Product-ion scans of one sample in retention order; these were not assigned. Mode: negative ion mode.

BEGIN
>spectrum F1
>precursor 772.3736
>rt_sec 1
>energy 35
        mass    Rel. Int.
-------------------------
     100.933          100
     158.974           94
     428.702           83
     546.225           81
     162.836           62
     115.920           56
     174.065           56
     117.954           44
     119.062           42
     105.929           41
     100.084           41
      95.080           36
      96.869           36
END

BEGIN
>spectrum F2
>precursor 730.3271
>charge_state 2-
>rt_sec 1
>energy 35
        mass    Rel. Int.
-------------------------
     173.407          100
     147.315           51
     158.974           40
     147.305           29
     684.432           25
     147.324           20
     371.514           18
     147.295           18
     941.005           16
    1430.314           16
     293.050           15
     437.816           15
     372.777           15
     147.278           14
END

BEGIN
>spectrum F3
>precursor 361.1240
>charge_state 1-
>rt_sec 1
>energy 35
        mass    Rel. Int.
-------------------------
      61.988          100
     173.408           43
     103.827            6
     123.588            6
     216.215            5
      85.263            5
      94.431            5
      67.542            5
     107.474            5
     172.339            5
     139.457            5
      89.643            5
      94.726            5
      79.562            5
END

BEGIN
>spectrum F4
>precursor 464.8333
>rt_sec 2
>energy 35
        mass    Rel. Int.
-------------------------
     260.872          100
     328.859           43
     396.845           24
     313.995           14
     306.169           11
     134.169           10
     138.160           10
     267.265           10
     150.106            9
      88.890            9
END

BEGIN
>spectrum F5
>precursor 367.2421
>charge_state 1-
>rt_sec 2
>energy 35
        mass    Rel. Int.
-------------------------
     324.092          100
     224.076           72
     296.097           58
     334.290           32
     269.068           31
     140.123           31
      86.105           30
     130.007           30
     195.116           29
     180.161           29
     140.986           28
     146.171           28
     149.890           27
END

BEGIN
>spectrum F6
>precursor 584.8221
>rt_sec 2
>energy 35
        mass    Rel. Int.
-------------------------
     312.874          100
     364.112           44
     329.153           41
     162.142           39
      96.923           35
     351.350           34
END

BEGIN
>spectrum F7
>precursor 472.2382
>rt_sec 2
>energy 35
        mass    Rel. Int.
-------------------------
     173.409          100
     173.400           20
      83.121           16
     433.175           15
     124.623           14
      87.972           14
      96.800           13
     139.006           13
     169.336           12
END

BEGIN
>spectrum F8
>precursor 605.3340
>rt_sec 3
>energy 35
        mass    Rel. Int.
-------------------------
     158.975          100
     100.933           93
     115.920           56
     112.985           37
     431.344           31
     109.136           29
     494.365           28
     273.315           26
     132.830           25
END

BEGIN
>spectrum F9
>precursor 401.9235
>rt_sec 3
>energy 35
        mass    Rel. Int.
-------------------------
     129.975          100
     348.274           23
     309.136           23
     111.034           23
     319.707           22
     214.949           22
     184.162           20
END

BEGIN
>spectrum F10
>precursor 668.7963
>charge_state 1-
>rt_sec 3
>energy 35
        mass    Rel. Int.
-------------------------
     398.175          100
     328.858           83
     464.832           82
     260.872           81
     562.964           69
     105.992           68
      83.090           66
      90.955           65
     570.046           65
      79.105           63
     146.970           61
END

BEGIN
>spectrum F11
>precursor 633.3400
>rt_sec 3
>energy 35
        mass    Rel. Int.
-------------------------
     173.402          100
     173.412           48
     106.000           20
     213.085           15
     544.947           14
     141.579           14
      93.308           14
      85.447           13
END

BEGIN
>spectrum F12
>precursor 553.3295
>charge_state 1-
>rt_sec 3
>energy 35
        mass    Rel. Int.
-------------------------
     100.933          100
     158.975           92
     153.957           42
     106.005           41
     271.750           38
END

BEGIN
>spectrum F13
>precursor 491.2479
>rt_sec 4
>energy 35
        mass    Rel. Int.
-------------------------
     158.974          100
     100.933           91
     115.920           45
     121.958            7
     388.361            7
     114.024            7
     261.205            7
     404.450            6
     407.740            6
     305.362            6
     102.013            6
END

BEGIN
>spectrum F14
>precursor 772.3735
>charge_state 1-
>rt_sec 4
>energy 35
        mass    Rel. Int.
-------------------------
     158.974          100
     100.933           47
     115.920           46
     438.087           42
     573.706           41
     353.819           39
     513.672           37
     734.698           35
     222.963           34
     467.877           33
     178.882           29
     182.043           28
     124.028           27
      99.859           21
END

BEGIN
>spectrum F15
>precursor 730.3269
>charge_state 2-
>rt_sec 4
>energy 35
        mass    Rel. Int.
-------------------------
     173.403          100
     173.412           27
     684.429           21
     552.335           15
    1190.203           12
     462.283           12
     276.255           12
     425.344           11
     158.975           11
     141.508           11
     269.816           11
     736.154           11
     297.288           11
     720.619           10
END

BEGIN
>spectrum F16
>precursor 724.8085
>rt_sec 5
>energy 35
        mass    Rel. Int.
-------------------------
     248.899          100
     384.875           76
     316.886           67
     112.985           64
     506.830           57
     597.276           56
     249.935           51
      86.908           48
     164.160           46
END

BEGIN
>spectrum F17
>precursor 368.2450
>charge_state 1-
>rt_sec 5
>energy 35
        mass    Rel. Int.
-------------------------
     224.076          100
     324.092           97
     296.096           47
     268.067           27
      71.923           25
     199.045           25
END

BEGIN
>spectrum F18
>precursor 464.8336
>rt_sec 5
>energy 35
        mass    Rel. Int.
-------------------------
     260.872          100
     328.859           69
     396.845           23
     396.787           20
     307.894           16
     285.259           14
     247.854           14
     130.102           13
END

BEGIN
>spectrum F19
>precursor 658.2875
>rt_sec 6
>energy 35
        mass    Rel. Int.
-------------------------
     480.295          100
     612.391           77
     375.237           26
     462.285           18
     158.975           14
     100.933           12
     154.845           11
     454.937           11
END

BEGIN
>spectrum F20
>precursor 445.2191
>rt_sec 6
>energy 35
        mass    Rel. Int.
-------------------------
     112.985          100
      68.995           37
     210.034            4
     225.951            4
     212.253            4
     337.770            4
     323.743            4
     245.913            4
END

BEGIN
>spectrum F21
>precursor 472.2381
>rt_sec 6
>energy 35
        mass    Rel. Int.
-------------------------
     291.790          100
     156.100           98
     337.946           93
     296.926           92
     451.493           92
      79.896           91
      88.033           87
     102.971           86
      72.025           86
END

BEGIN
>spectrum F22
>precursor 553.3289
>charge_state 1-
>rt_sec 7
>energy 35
        mass    Rel. Int.
-------------------------
     100.933          100
     158.975           69
     115.920           48
     275.795           36
     112.912           35
     126.146           34
     269.291           33
     167.017           32
     322.117           31
     136.918           31
END

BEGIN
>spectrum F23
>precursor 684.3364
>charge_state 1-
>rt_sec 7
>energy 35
        mass    Rel. Int.
-------------------------
     112.985          100
     509.786           43
     330.041           36
     393.138           35
     281.019           32
      92.039           31
END

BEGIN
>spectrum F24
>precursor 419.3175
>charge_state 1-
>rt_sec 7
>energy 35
        mass    Rel. Int.
-------------------------
      89.024          100
     357.282           41
     148.956           31
     406.373           28
     245.260           27
     105.997           24
     242.180           24
     170.959           22
     156.196           21
END

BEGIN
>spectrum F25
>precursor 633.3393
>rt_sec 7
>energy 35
        mass    Rel. Int.
-------------------------
     198.932          100
     481.582           94
     257.966           89
     101.075           86
     158.063           82
      77.094           82
     209.232           78
     257.006           78
END

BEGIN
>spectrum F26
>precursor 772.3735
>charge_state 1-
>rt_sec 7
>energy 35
        mass    Rel. Int.
-------------------------
     158.975          100
     659.638           89
     117.948           76
     100.933           76
     189.016           75
     594.379           74
     572.662           71
     258.753           65
     338.160           63
     120.050           57
     115.920           56
     122.149           54
     102.875           49
     105.855           39
END

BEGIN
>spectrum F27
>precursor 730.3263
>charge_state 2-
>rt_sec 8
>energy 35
        mass    Rel. Int.
-------------------------
     173.408          100
     684.427           15
     552.333           12
     158.975           10
     594.383            9
     689.430            9
     521.435            9
     598.207            9
    1068.523            9
     464.340            9
    1433.854            9
     676.545            9
     162.178            9
     221.981            8
END

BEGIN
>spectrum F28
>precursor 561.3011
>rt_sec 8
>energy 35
        mass    Rel. Int.
-------------------------
     291.141          100
     112.985           94
     410.349           93
     396.357           92
     456.093           90
     341.834           90
     458.248           83
     357.926           83
     546.070           80
     118.846           79
     189.082           78
     171.900           77
     524.920           77
     353.893           76
END

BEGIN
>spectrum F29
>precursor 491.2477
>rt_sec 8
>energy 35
        mass    Rel. Int.
-------------------------
     100.933          100
     158.975           74
     115.920           49
     273.760            7
     214.049            7
     342.339            7
     361.213            7
     142.149            7
     106.100            6
     202.960            6
     204.033            6
      82.046            6
END

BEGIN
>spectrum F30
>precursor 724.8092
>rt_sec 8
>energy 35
        mass    Rel. Int.
-------------------------
     173.410          100
     173.401           65
     588.835           57
     452.857           38
     588.893           36
     609.197           29
     695.473           28
     475.622           27
     373.640           27
     229.985           26
     237.014           23
     174.172           23
     162.680           21
END

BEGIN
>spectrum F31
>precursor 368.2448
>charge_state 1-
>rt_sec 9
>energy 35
        mass    Rel. Int.
-------------------------
     324.092          100
     296.097           52
     224.076           48
     199.045           32
      90.995           22
      61.090           22
     239.762           21
      61.908           19
END

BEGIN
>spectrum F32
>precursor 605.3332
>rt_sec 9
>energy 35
        mass    Rel. Int.
-------------------------
     158.975          100
     100.933           88
     115.920           60
     112.985           31
     540.856           26
      75.996           23
     478.342           22
     279.942           22
     248.899           21
END

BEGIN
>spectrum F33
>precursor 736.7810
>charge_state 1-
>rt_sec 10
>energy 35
        mass    Rel. Int.
-------------------------
     264.780          100
     352.079           94
     272.065           93
     309.867           92
     378.837           92
     390.083           87
     310.984           85
     311.950           81
     225.125           78
     129.084           70
     133.062           69
     121.836           54
     106.014           51
END

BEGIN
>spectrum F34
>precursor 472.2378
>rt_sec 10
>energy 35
        mass    Rel. Int.
-------------------------
     420.811          100
     172.877           99
     224.014           86
     174.808           85
      78.034           83
END

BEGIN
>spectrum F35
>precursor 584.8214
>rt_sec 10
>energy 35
        mass    Rel. Int.
-------------------------
     244.887          100
     380.861           86
     490.295           53
     147.136           53
     279.831           51
     100.104           49
END

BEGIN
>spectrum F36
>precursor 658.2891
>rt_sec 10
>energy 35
        mass    Rel. Int.
-------------------------
     480.295          100
     612.392           65
     462.283           12
     158.975           11
     112.985           11
     451.109           11
     296.081            9
     230.045            9
     296.923            9
     594.970            9
     148.906            9
      89.063            9
     106.014            9
     185.173            8
END

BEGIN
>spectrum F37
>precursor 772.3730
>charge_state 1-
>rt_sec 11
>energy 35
        mass    Rel. Int.
-------------------------
     158.974          100
     100.933           76
     699.034           51
     462.284           47
     371.229           39
     554.591           39
     270.270           38
     402.470           36
     115.920           35
     201.036           35
     203.039           35
     210.038           33
     216.126           32
     184.236           31
END

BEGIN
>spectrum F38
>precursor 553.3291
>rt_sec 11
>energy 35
        mass    Rel. Int.
-------------------------
     158.974          100
     100.933           82
     542.515           45
     492.494           40
     319.899           40
END

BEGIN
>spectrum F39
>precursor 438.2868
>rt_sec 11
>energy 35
        mass    Rel. Int.
-------------------------
     313.797          100
     313.069           93
     181.902           87
     425.760           85
      81.024           81
END

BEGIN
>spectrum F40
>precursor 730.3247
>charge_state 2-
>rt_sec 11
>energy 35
        mass    Rel. Int.
-------------------------
     173.402          100
     173.411           64
     684.433           38
     158.974           26
     552.333           21
     462.283           21
    1409.397           18
    1034.096           18
    1457.270           17
     594.380           16
     668.236           14
     870.897           14
     275.386           13
     220.039           12
END

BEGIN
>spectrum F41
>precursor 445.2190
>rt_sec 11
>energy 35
        mass    Rel. Int.
-------------------------
     112.985          100
      68.995           44
     372.179            7
      92.012            6
     352.083            6
     386.131            6
END

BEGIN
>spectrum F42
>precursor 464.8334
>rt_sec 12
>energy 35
        mass    Rel. Int.
-------------------------
     260.872          100
     328.860           53
     396.845           36
     390.369           17
     351.224           17
     260.914           17
     386.910           17
     310.329           16
     253.047           15
END

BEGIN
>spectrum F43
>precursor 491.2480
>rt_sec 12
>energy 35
        mass    Rel. Int.
-------------------------
     100.933          100
     158.975           85
     115.920           57
     402.714            7
     113.922            7
     459.122            6
     315.740            6
END

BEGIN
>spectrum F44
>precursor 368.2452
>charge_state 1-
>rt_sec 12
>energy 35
        mass    Rel. Int.
-------------------------
     324.091          100
     224.076           55
     296.097           45
     105.956           35
     292.972           25
     267.940           24
     297.229           24
     273.133           23
END

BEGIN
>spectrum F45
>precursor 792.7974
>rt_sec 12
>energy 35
        mass    Rel. Int.
-------------------------
     790.011          100
     321.726           78
     300.104           71
     156.206           64
     162.011           62
     105.972           54
     111.111           51
      89.954           39
END

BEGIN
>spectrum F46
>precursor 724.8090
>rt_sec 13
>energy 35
        mass    Rel. Int.
-------------------------
     248.900          100
     316.887           86
     452.861           70
     248.960           65
     112.986           64
     356.032           62
     565.066           60
     670.832           57
     525.372           56
     140.965           51
     313.968           50
END

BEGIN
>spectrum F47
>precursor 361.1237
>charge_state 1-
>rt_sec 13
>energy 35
        mass    Rel. Int.
-------------------------
      61.988          100
     173.402           49
     173.412           30
      61.334            7
     249.781            6
     152.686            6
     147.398            6
      74.233            6
     123.492            6
      61.620            6
      61.371            6
      63.719            5
END

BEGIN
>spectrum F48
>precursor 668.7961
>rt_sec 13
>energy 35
        mass    Rel. Int.
-------------------------
     260.871          100
     396.848           96
     328.858           92
     112.985           87
     232.159           83
     357.149           81
     247.229           76
     547.058           76
     440.668           70
END

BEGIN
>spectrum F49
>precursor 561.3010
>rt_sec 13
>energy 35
        mass    Rel. Int.
-------------------------
     173.402          100
     147.316           73
     147.305           67
     173.412           45
     147.296           41
     147.334           33
     147.325           29
     101.448           22
     440.416           21
     123.650           20
     157.297           19
     222.198           18
END

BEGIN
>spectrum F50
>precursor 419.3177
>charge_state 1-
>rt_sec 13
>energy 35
        mass    Rel. Int.
-------------------------
      89.024          100
     357.281           38
     308.999           20
     234.858           19
     375.276           18
     244.208           17
     208.046           17
     258.805           16
     277.271           16
      93.997           15
END

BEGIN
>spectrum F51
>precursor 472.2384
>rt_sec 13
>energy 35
        mass    Rel. Int.
-------------------------
     173.405          100
     193.643           12
     134.908           10
     250.464           10
     283.444           10
     358.652           10
     146.373           10
     220.354            9
     268.482            9
     102.584            9
      90.299            9
     135.463            9
     106.488            9
      98.492            9
END

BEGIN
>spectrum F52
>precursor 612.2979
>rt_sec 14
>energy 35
        mass    Rel. Int.
-------------------------
     339.893          100
     435.709           92
     116.890           85
     175.179           84
END

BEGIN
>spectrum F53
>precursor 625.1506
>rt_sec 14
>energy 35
        mass    Rel. Int.
-------------------------
     100.933          100
     352.918           65
     538.556           62
     315.061           54
     293.058           52
     405.464           52
     196.970           49
     543.383           48
     237.242           47
     523.694           47
     451.775           44
     550.034           43
     294.863           41
END

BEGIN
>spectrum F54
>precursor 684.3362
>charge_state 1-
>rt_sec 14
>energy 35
        mass    Rel. Int.
-------------------------
     112.985          100
     264.327           54
     310.320           52
     163.090           51
     443.208           49
      95.123           49
     153.997           43
END

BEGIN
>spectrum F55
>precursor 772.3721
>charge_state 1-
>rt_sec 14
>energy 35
        mass    Rel. Int.
-------------------------
     158.974          100
     100.933           86
     115.920           60
     526.185           49
     286.136           43
     533.758           43
     639.753           43
     323.096           41
     311.776           40
     319.838           38
     161.068           36
     151.975           34
     127.904           28
     105.958           27
END

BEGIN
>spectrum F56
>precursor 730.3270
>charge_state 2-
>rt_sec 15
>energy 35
        mass    Rel. Int.
-------------------------
     173.405          100
     462.283           11
     581.344           10
     784.253           10
     223.196            9
     392.896            9
     616.063            9
     259.303            8
     248.191            8
     202.483            8
     441.898            8
     273.854            8
     149.133            8
     219.420            7
END

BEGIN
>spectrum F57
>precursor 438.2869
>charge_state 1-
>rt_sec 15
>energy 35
        mass    Rel. Int.
-------------------------
     334.803          100
     250.764           98
     246.928           97
     212.868           90
     105.951           90
      99.065           86
END

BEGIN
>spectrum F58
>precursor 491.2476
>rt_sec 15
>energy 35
        mass    Rel. Int.
-------------------------
     100.933          100
     158.975           83
     115.920           44
     445.352            8
      87.118            7
     118.848            7
     232.921            6
     211.035            6
END

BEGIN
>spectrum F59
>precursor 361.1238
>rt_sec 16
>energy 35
        mass    Rel. Int.
-------------------------
      61.988          100
     267.152            6
     228.923            6
     121.927            6
     329.833            5
      95.945            5
END

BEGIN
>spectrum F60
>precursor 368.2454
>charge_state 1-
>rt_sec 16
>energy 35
        mass    Rel. Int.
-------------------------
     324.091          100
     296.097           77
     224.076           48
     199.045           36
     284.811           23
     183.050           22
     118.991           21
     102.901           21
     100.851           20
END

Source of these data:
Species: Homo sapiens
Mass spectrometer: Obitrap ID-X Tribrid
Sample: method: HILIC, negative ESI, metabolomics; decomposition stage: Fresh; material: tibial bone; time: 2-10 days (fresh, pre-placement); clinical group: deceased body donor
Title: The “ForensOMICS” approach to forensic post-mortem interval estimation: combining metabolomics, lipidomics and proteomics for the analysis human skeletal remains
